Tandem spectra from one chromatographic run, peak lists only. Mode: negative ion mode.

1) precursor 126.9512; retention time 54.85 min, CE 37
126.905 999

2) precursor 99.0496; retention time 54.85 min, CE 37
82.954 999

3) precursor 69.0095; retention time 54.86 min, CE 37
50.401 42
60.783 45
69.009 999

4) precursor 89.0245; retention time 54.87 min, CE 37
60.355 92
89.025 999

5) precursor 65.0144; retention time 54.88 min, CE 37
64.007 50
65.014 999

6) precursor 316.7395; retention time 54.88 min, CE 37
55.168 24
56.571 28
64.696 27
72.366 39
124.748 25
126.905 227
165.454 25
254.113 24
316.739 999

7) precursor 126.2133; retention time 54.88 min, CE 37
59.364 200
59.829 234
72.286 230
74.864 217
75.205 299
98.081 283
126.215 999

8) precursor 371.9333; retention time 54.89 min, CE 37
126.905 999

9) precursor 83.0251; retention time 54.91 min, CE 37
52.672 18
62.115 16
62.322 17
72.734 34
80.168 18
83.025 999

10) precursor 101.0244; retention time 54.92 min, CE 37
84.951 999

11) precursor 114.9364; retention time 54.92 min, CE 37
50.977 23
69.945 23
71.013 30
114.936 999

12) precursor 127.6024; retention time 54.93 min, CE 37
66.827 903
96.037 895
101.798 970
109.742 829
122.440 999

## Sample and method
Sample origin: Mus musculus
Mass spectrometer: Thermo Q Exactive Plus Orbitrap
Study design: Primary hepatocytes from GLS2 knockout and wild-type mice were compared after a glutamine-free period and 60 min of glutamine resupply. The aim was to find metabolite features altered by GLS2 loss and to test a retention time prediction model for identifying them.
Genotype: GLS2 knockout
Material: primary hepatocytes
Time: 60 min after glutamine
Treatment: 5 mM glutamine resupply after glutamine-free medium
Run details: chromatography: Other; HILICpak VT50 2D column (150 mm x 2.0 mm, 5 µm particle size, Shodex, Japan)
Study: GLS2KO vs WT mouse hepatocytes
Accession: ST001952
